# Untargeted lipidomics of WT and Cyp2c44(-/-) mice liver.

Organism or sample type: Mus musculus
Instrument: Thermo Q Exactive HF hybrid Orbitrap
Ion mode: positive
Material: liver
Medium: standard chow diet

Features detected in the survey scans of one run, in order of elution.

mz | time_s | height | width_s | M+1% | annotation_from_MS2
690.6193 | 614 | 1.6e7 | 7 | 46 |
890.8184 | 615 | 1.6e8 | 3 | 63 | TG 53:2, C56H104O6 [M+NH4]+
864.8032 | 615 | 1.0e8 | 3 | 61 | TG 51:1, C54H102O6 [M+NH4]+
860.8084 | 615 | 3.4e7 | 4 | 56 | C55H102O5 [M+NH4]+
886.8232 | 615 | 1.2e7 | 4 | 58 |
369.3512 | 616 | 3.1e8 | 3 | 30 | C27H45+
666.6191 | 616 | 2.8e8 | 3 | 51 | CE 18:2, C45H76O2 [M+NH4]+
1315.2005 | 616 | 1.4e8 | 3 | 101 | C90H156NO4+
956.8626 | 616 | 3.5e7 | 5 | 62 | TG 58:4, C61H110O6 [M+NH4]+
834.7927 | 616 | 1.9e7 | 3 | 65 |
1289.1852 | 616 | 1.6e7 | 3 | 113 |
838.7874 | 616 | 1.4e7 | 4 | 53 | TG 49:0, C52H100O6 [M+NH4]+
692.6345 | 616 | 1.3e7 | 3 | 49 | CE 20:3, C47H78O2 [M+NH4]+
930.8488 | 616 | 2.3e8 | 4 | 62 |
904.8341 | 617 | 6.3e8 | 5 | 63 |
878.8190 | 619 | 5.9e8 | 5 | 61 | TG 52:1, C55H104O6 [M+NH4]+
852.8037 | 619 | 1.2e8 | 4 | 58 |
541.4607 | 619 | 2.2e7 | 7 | 38 | C36H61O3+
523.4502 | 619 | 1.2e7 | 7 | 45 | C36H59O2+
918.8498 | 620 | 3.5e7 | 4 | 66 | TG 55:2, C58H108O6 [M+NH4]+
862.8245 | 621 | 9.3e7 | 4 | 61 | C55H104O5 [M+NH4]+
892.8343 | 621 | 4.8e7 | 4 | 64 |
888.8396 | 621 | 3.1e7 | 4 | 64 |
984.8953 | 621 | 1.3e7 | 4 | 64 | TG 60:4, C63H114O6 [M+NH4]+
836.8086 | 622 | 7.2e7 | 4 | 62 | C53H102O5 [M+NH4]+
958.8798 | 622 | 4.6e7 | 4 | 66 |
932.8657 | 623 | 9.2e7 | 5 | 66 | TG 56:2, C59H110O6 [M+NH4]+
1326.2759 | 623 | 5.0e7 | 4 | 94 |
1333.3193 | 623 | 1.6e7 | 3 | 93 |
1319.2325 | 624 | 5.1e7 | 3 | 96 |
675.6789 | 624 | 2.3e7 | 5 | 48 |
810.7925 | 624 | 1.5e7 | 4 | 52 |
369.3513 | 625 | 4.0e8 | 4 | 29 |
906.8505 | 625 | 1.5e8 | 4 | 63 |
668.6350 | 625 | 5.6e7 | 4 | 52 | CE 18:1, C45H78O2 [M+NH4]+
1293.2171 | 625 | 4.2e7 | 5 | 95 |
1300.2604 | 625 | 1.4e7 | 4 | 99 |
880.8350 | 626 | 4.7e7 | 4 | 59 |
1267.2015 | 626 | 1.8e7 | 4 | 101 |
642.6194 | 626 | 9.9e6 | 4 | 49 |
202.2163 | 627 | 1.5e7 | 126 | 14 | C12H28NO+
916.8712 | 628 | 2.4e7 | 4 | 65 | C59H114NO5+
920.8657 | 628 | 1.0e7 | 5 | 65 | TG 55:1, C58H110O6 [M+NH4]+
864.8408 | 628 | 8.0e7 | 5 | 62 | C55H106O5 [M+NH4]+
890.8561 | 628 | 4.5e7 | 5 | 63 | C57H112NO5+
986.9120 | 628 | 1.4e7 | 5 | 67 | TG 60:3, C63H116O6 [M+NH4]+
960.8966 | 629 | 3.0e7 | 5 | 68 |
934.8821 | 631 | 3.3e7 | 5 | 65 |
838.8250 | 631 | 3.2e7 | 4 | 60 |
908.8663 | 631 | 1.0e7 | 5 | 65 |
918.8874 | 633 | 3.3e7 | 5 | 68 |
1195.1245 | 633 | 3.1e7 | 5 | 93 |
944.9018 | 633 | 1.2e7 | 5 | 72 |
892.8718 | 635 | 4.2e7 | 4 | 64 |
866.8563 | 636 | 2.1e7 | 5 | 63 |
946.9173 | 639 | 1.2e7 | 4 | 66 |
1263.1852 | 640 | 5.9e7 | 4 | 100 |
1092.9672 | 640 | 1.2e7 | 5 | 78 |
920.9027 | 640 | 1.1e7 | 5 | 67 |
1066.9528 | 643 | 1.9e8 | 5 | 80 |
1049.9279 | 643 | 1.2e7 | 5 | 78 |
1331.2479 | 647 | 4.0e7 | 5 | 104 |
1094.9827 | 649 | 2.5e7 | 4 | 81 |
1066.9526 | 657 | 1.1e8 | 4 | 79 |
758.5712 | 663 | 1.2e7 | 115 | 47 | PC 34:2, C42H80NO8P [M+H]+
1094.9839 | 664 | 1.3e7 | 4 | 84 |
447.3465 | 676 | 1.0e7 | 128 | - |
237.0831 | 719 | 1.7e7 | 106 | - |
441.4526 | 732 | 1.9e7 | 4 | 29 |
469.4837 | 732 | 1.9e7 | 5 | 32 |
261.2287 | 733 | 9.9e6 | 16 | 13 | C12H29N4O2+
